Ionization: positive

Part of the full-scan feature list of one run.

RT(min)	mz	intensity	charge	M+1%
10.51	101.011	7.1e0	-	-
10.52	201.017	3.0e1	-	-
10.52	102.033	5.1e0	-	-
10.52	102.131	5.1e0	-	-
10.53	100.017	1.1e1	-	-
10.54	260.882	4.1e0	-	-
10.55	159.970	9.1e0	-	-
10.55	101.072	7.1e0	-	-
10.55	391.319	5.1e0	-	-
10.55	141.001	1.2e1	-	-
10.55	164.002	8.1e0	-	-
10.56	145.966	1.1e1	-	-
10.57	165.988	1.4e1	-	-
10.58	277.226	6.1e0	-	-
10.59	101.076	8.1e0	-	-
10.60	572.251	5.1e0	-	-
10.61	109.026	5.1e0	-	-
10.61	137.967	4.5e0	-	-
10.62	128.953	3.0e1	-	-
10.62	111.984	1.4e1	-	-
10.62	158.007	1.2e1	-	-
10.63	117.969	1.1e1	-	-
10.63	733.304	4.1e0	-	-
10.64	110.021	4.0e1	-	-
10.64	115.968	2.1e1	-	-
10.64	412.219	7.1e0	-	-
10.65	169.984	1.4e1	-	-
10.65	335.268	2.2e1	-	-
10.65	102.091	1.2e1	-	-
10.66	354.281	2.1e1	-	-
10.66	143.968	2.1e1	-	-
10.66	468.331	6.1e0	-	-
10.67	165.989	7.1e0	-	-
10.68	111.523	2.5e1	-	-
10.68	452.263	9.1e0	-	-
10.69	113.019	1.5e1	-	-
10.69	101.011	7.1e0	-	-
10.70	696.412	7.1e0	-	-
10.71	143.963	1.9e1	-	-
10.71	515.307	7.2e0	-	-
10.72	145.955	1.0e1	-	-
10.72	368.301	6.1e0	-	-
10.72	243.899	5.1e0	-	-
10.73	694.400	4.2e1	-	-
10.73	112.522	1.2e1	-	-
10.73	159.968	8.1e0	-	-
10.73	303.897	5.1e0	-	-
10.73	314.910	4.1e0	-	-
10.75	241.891	2.2e1	-	-
10.75	261.222	2.0e1	-	-
10.75	111.982	1.5e1	-	-
10.76	130.970	2.5e1	-	-
10.76	354.287	2.1e1	-	-
10.77	186.965	3.2e1	-	-
10.77	201.016	2.0e1	-	-
10.77	497.315	1.2e1	-	-
10.77	185.998	9.8e0	-	-
10.78	128.954	2.9e1	-	-
10.79	100.017	1.4e1	-	-
10.79	101.012	6.1e0	-	-
10.79	254.916	4.1e0	-	-
10.80	115.970	2.0e1	-	-
10.80	117.969	7.1e0	-	-
10.80	110.519	5.1e0	-	-
10.82	243.892	8.1e0	-	-
10.82	111.523	2.8e1	-	-
10.82	113.019	1.7e1	-	-
10.82	333.131	4.1e0	-	-
10.82	259.902	4.1e0	-	-
10.83	171.996	8.1e0	-	-
10.84	492.269	8.2e0	-	-
10.84	146.983	5.9e0	-	-
10.86	137.990	5.9e0	-	-
10.87	114.019	7.1e0	-	-
10.87	115.966	2.2e1	-	-
10.88	143.963	2.1e1	-	-
10.88	101.076	9.9e0	-	-
10.88	100.954	4.1e0	-	-
10.89	182.988	4.0e1	-	-
10.89	185.989	1.2e1	-	-
10.89	102.040	7.1e0	-	-
10.90	101.513	9.1e0	-	-
10.90	313.904	4.1e0	-	-
10.91	303.881	6.9e0	-	-
10.92	158.964	4.3e1	-	-
10.92	165.996	1.3e1	-	-
10.92	100.013	1.1e1	-	-
10.92	111.957	9.1e0	-	-
10.92	494.323	8.1e0	-	-
10.92	330.137	4.1e0	-	-
10.93	186.970	3.2e1	-	-
10.93	137.965	5.2e0	-	-
10.94	559.167	5.1e0	-	-
10.95	334.253	2.0e1	-	-
10.95	167.988	6.1e0	-	-
10.96	113.019	1.3e1	-	-
10.97	143.968	2.3e1	-	-
10.98	186.962	3.1e1	-	-
10.98	169.982	8.1e0	-	-
10.98	469.239	1.2e1	-	-
10.98	112.519	1.2e1	-	-
10.98	126.966	5.1e0	-	-
10.99	102.132	5.4e0	-	-
10.99	559.167	5.1e0	-	-
11.01	145.935	7.1e0	-	-
11.01	307.192	6.1e0	-	-
11.02	115.967	2.6e1	-	-
11.02	112.958	1.3e1	-	-
11.02	109.024	4.1e0	-	-
11.03	102.029	5.1e0	-	-
11.04	201.017	2.6e1	-	-
11.04	284.917	6.1e0	-	-
11.05	128.955	3.0e1	-	-
11.05	130.971	2.3e1	-	-
11.05	102.092	1.4e1	-	-
11.06	494.322	1.0e1	-	-
11.06	100.013	9.1e0	-	-
11.07	505.269	2.3e1	-	-
11.07	101.075	9.1e0	-	-
11.07	102.037	7.7e0	-	-
11.08	632.197	1.2e1	-	-
11.08	159.975	1.0e1	-	-
11.09	595.278	7.1e0	-	-
11.09	139.989	3.6e1	-	-
11.09	111.522	2.8e1	-	-
11.09	153.986	8.5e0	-	-
11.10	184.990	2.7e1	-	-
11.10	633.209	1.7e1	-	-
11.11	113.015	1.3e1	-	-
11.12	158.962	4.2e1	-	-
11.12	112.521	1.5e1	-	-
11.12	185.990	1.2e1	-	-
11.12	128.038	5.1e0	-	-
11.13	114.014	6.0e0	-	-
11.13	130.010	5.1e0	-	-
11.14	143.966	3.1e1	-	-
11.14	278.227	1.0e1	-	-
11.14	107.073	6.4e0	-	-
11.15	182.987	3.8e1	-	-
11.15	165.989	8.7e0	-	-
11.15	128.954	2.9e1	-	-
11.15	111.525	2.7e1	-	-
11.15	102.094	2.2e1	-	-
11.15	112.953	6.1e0	-	-
11.16	111.981	1.3e1	-	-
11.16	223.996	8.2e0	-	-
11.17	113.018	1.4e1	-	-
11.19	139.992	4.0e1	-	-
11.19	487.258	1.5e1	-	-
11.20	130.967	2.0e1	-	-
11.20	165.996	1.0e1	-	-
11.20	156.985	7.2e0	-	-
11.20	288.636	6.1e0	-	-
11.20	635.204	2.1e1	-	-
11.20	258.901	1.2e1	-	-
11.21	185.996	1.7e1	-	-
11.22	101.077	1.1e1	-	-
11.22	102.509	5.1e0	-	-
11.23	128.956	2.5e1	-	-
11.23	163.997	6.1e0	-	-
11.23	187.978	5.1e0	-	-
11.24	559.172	1.2e1	-	-
11.25	101.073	1.1e1	-	-
11.25	141.008	1.0e1	-	-
11.26	487.251	4.3e1	-	-
11.26	111.521	2.5e1	-	-
11.27	537.312	2.1e1	-	-
11.27	130.971	1.9e1	-	-
11.27	137.965	7.1e0	-	-
11.28	142.969	1.2e1	-	-
11.28	163.993	1.1e1	-	-
11.28	560.192	6.1e0	-	-
11.29	452.238	7.0e0	-	-
11.31	309.224	5.1e0	-	-
11.31	139.991	3.9e1	-	-
11.32	139.996	3.6e1	-	-
11.32	184.993	2.6e1	-	-
11.33	469.232	2.4e1	-	-
11.35	333.251	2.3e1	-	-
11.35	354.287	1.3e1	-	-
11.35	261.234	1.1e1	-	-
11.35	101.508	6.1e0	-	-
11.36	201.014	3.0e1	-	-
11.36	634.211	1.1e1	-	-
11.36	110.522	6.1e0	-	-
11.37	143.962	2.7e1	-	-
11.37	101.079	1.2e1	-	-
11.37	158.004	1.0e1	-	-
11.37	142.991	8.8e0	-	-
11.37	144.988	8.1e0	-	-
11.38	353.270	4.2e1	-	-
11.38	158.964	4.0e1	-	-
11.38	523.278	1.6e1	-	-
11.39	487.247	4.5e1	-	-
11.39	128.953	2.5e1	-	-
11.40	635.209	2.3e1	1	30
11.40	287.636	1.4e1	-	-
11.40	223.995	1.2e1	-	-
11.40	288.131	7.1e0	-	-
11.40	195.991	4.1e0	-	-
11.41	111.525	2.9e1	-	-
11.41	507.273	2.3e1	-	-
11.41	154.981	2.1e1	-	-
11.41	275.210	1.1e1	-	-
11.41	112.967	7.5e0	-	-
11.42	632.198	1.2e1	-	-
11.43	469.252	1.6e1	-	-
11.45	182.987	3.5e1	-	-
11.46	102.089	1.5e1	-	-
11.46	100.014	1.1e1	-	-
11.48	128.958	2.4e1	-	-
11.48	144.982	1.3e1	-	-
11.48	537.306	4.2e1	-	-
11.48	487.255	4.2e1	-	-
11.48	497.320	1.8e1	-	-
11.48	156.987	1.3e1	-	-
11.48	114.975	5.4e0	-	-
11.49	117.963	1.7e1	-	-
11.50	154.998	2.2e1	-	-
11.50	112.520	1.8e1	-	-
11.50	102.095	1.8e1	-	-
11.50	130.970	1.5e1	-	-
11.50	101.512	8.1e0	-	-
11.51	179.001	9.1e0	-	-
11.51	286.123	9.1e0	-	-
11.53	110.021	4.0e1	-	-
11.53	337.279	3.9e1	-	-
11.53	532.354	1.8e1	-	-
11.53	313.917	8.1e0	-	-
11.53	149.022	5.1e0	-	-
11.53	163.992	8.1e0	-	-
11.53	137.994	6.1e0	-	-
11.54	140.999	1.9e1	-	-
11.54	110.520	6.3e0	-	-
11.54	651.222	6.1e0	-	-
11.56	480.305	1.1e1	-	-
11.56	569.224	7.1e0	-	-
11.57	184.994	3.0e1	-	-
11.57	125.968	1.1e1	-	-
11.57	159.973	1.0e1	-	-
11.59	143.965	3.1e1	-	-
11.59	101.508	7.1e0	-	-
11.59	128.955	2.8e1	-	-
11.59	313.101	4.1e0	-	-
11.60	102.096	1.6e1	-	-
11.60	137.968	7.5e0	-	-
11.60	559.182	5.1e0	-	-
11.61	100.964	9.1e0	-	-
11.62	165.988	1.2e1	-	-
11.63	154.973	1.7e1	-	-
11.63	101.015	6.1e0	-	-
11.63	156.964	6.0e0	-	-
11.64	112.521	2.1e1	-	-
11.64	141.003	2.1e1	-	-
11.64	507.280	1.5e1	-	-
11.64	114.969	6.3e0	-	-
11.64	596.319	6.1e0	-	-
11.64	184.989	3.6e1	-	-
11.64	182.197	5.1e0	-	-
11.65	158.003	1.3e1	-	-
11.65	144.983	8.3e0	-	-
11.66	100.015	1.2e1	-	-
11.67	113.019	1.8e1	-	-
11.67	102.512	8.1e0	-	-
11.68	182.984	3.4e1	-	-
11.68	111.984	1.3e1	-	-
11.68	101.515	6.1e0	-	-
11.69	184.992	3.4e1	-	-
11.69	155.008	2.0e1	-	-
11.69	254.915	5.1e0	-	-
11.71	115.971	2.6e1	-	-
11.72	140.960	1.3e1	-	-
11.72	117.956	1.0e1	-	-
11.73	149.029	4.1e0	-	-
11.74	354.281	1.7e1	-	-
11.74	137.977	6.1e0	-	-
11.75	139.989	4.1e1	-	-
11.75	537.305	2.0e1	-	-
11.75	130.970	1.7e1	-	-
11.75	497.332	1.4e1	-	-
11.75	522.284	2.6e1	-	-
11.75	115.969	2.5e1	-	-
11.75	108.966	5.1e0	-	-
11.76	597.301	1.7e1	-	-
11.76	101.069	9.1e0	-	-
11.76	101.510	8.1e0	-	-
11.76	126.965	7.1e0	-	-
11.76	245.885	5.1e0	-	-
11.78	100.011	1.1e1	-	-
11.78	153.965	6.6e0	-	-
11.78	101.015	6.1e0	-	-
11.78	121.121	6.1e0	-	-
11.80	102.133	8.1e0	-	-
11.80	154.981	2.6e1	-	-
11.80	169.995	1.0e1	-	-
11.80	144.992	1.0e1	-	-
11.81	140.966	1.2e1	-	-
11.81	111.987	1.1e1	-	-
11.81	137.970	9.1e0	-	-
11.82	112.518	1.7e1	-	-
11.82	112.966	1.0e1	-	-
11.83	113.525	4.1e0	-	-
11.84	169.995	1.0e1	-	-
11.84	158.008	1.0e1	-	-
11.85	158.969	4.4e1	-	-
11.86	110.021	4.2e1	-	-
11.86	101.512	1.1e1	-	-
11.86	166.985	5.1e0	-	-
11.86	236.944	5.1e0	-	-
11.86	195.992	5.1e0	-	-
11.87	115.968	3.3e1	-	-
11.87	102.095	1.4e1	-	-
11.88	111.523	3.6e1	-	-
11.89	140.996	2.4e1	-	-
11.89	261.230	6.1e0	-	-
11.90	313.906	8.1e0	-	-
11.91	130.970	1.4e1	-	-
11.91	169.979	8.1e0	-	-
11.91	102.031	5.9e0	-	-
11.91	484.389	4.2e1	-	-
11.91	442.378	5.1e0	-	-
11.92	291.265	2.3e1	-	-
11.92	292.262	8.1e0	-	-
11.93	528.418	2.6e1	-	-
11.93	489.343	2.0e1	-	-
11.93	154.966	1.5e1	-	-
11.93	163.996	1.2e1	-	-
11.93	107.069	5.1e0	-	-
11.94	130.972	1.7e1	-	-
11.94	117.962	1.7e1	-	-
11.94	542.436	1.2e1	-	-
11.95	445.320	4.4e1	-	-
11.95	158.965	3.5e1	-	-
11.95	125.971	1.1e1	-	-
11.96	284.924	8.1e0	-	-
11.97	396.338	3.9e1	-	-
11.97	410.359	3.8e1	-	-
11.97	143.961	3.3e1	-	-
11.97	597.297	1.3e1	-	-
11.97	101.073	1.1e1	-	-
11.97	128.953	2.3e1	-	-
11.97	130.014	5.1e0	-	-
11.97	110.522	5.1e0	-	-
11.98	354.929	5.1e0	-	-
11.99	455.298	2.4e1	-	-
11.99	100.017	1.0e1	-	-
11.99	153.957	5.1e0	-	-
12.00	402.295	1.9e1	-	-
12.01	410.351	4.5e1	-	-
12.01	424.366	2.4e1	-	-
12.01	158.005	1.0e1	-	-
12.02	380.336	3.4e1	-	-
12.02	158.968	3.3e1	-	-
12.02	112.970	1.1e1	-	-
12.02	507.266	5.4e0	-	-
12.02	445.313	3.8e1	-	-
12.02	128.960	1.9e1	-	-
12.02	236.939	5.1e0	-	-
12.03	196.012	6.8e0	-	-
12.03	114.017	5.1e0	-	-
12.04	322.306	1.3e1	-	-
12.04	117.959	9.8e0	-	-
12.05	423.339	1.8e1	-	-
12.05	101.511	1.4e1	-	-
12.06	143.964	4.2e1	-	-
12.06	241.889	2.4e1	-	-
12.06	223.995	2.1e1	-	-
12.06	433.248	1.3e1	-	-
12.06	144.993	7.6e0	-	-
12.07	415.316	2.4e1	-	-
12.07	107.070	5.1e0	-	-
12.08	111.521	3.2e1	-	-
12.08	327.259	1.0e1	-	-
12.08	366.331	3.5e1	-	-
12.08	489.353	1.1e1	-	-
12.08	196.000	7.1e0	-	-
12.08	446.353	5.1e0	-	-
12.09	100.014	1.2e1	-	-
12.09	124.961	7.4e0	-	-
12.09	100.961	7.1e0	-	-
12.10	113.018	2.2e1	-	-
12.10	243.886	1.5e1	-	-
12.10	372.293	7.1e0	-	-
12.10	160.999	6.1e0	-	-
12.11	140.999	2.3e1	-	-
12.11	371.279	1.5e1	-	-
12.11	297.147	6.1e0	-	-
12.12	528.409	2.2e1	-	-
12.12	117.964	1.6e1	-	-
12.12	138.986	1.3e1	-	-
12.12	125.974	1.0e1	-	-
12.13	523.376	2.7e1	-	-
12.13	416.312	7.1e0	-	-
12.13	223.998	2.2e1	-	-
12.13	454.381	2.2e1	-	-
12.13	102.095	1.6e1	-	-
12.14	396.339	2.6e1	-	-
12.14	456.303	6.1e0	-	-
12.14	425.389	5.1e0	-	-
12.15	142.995	1.8e1	-	-
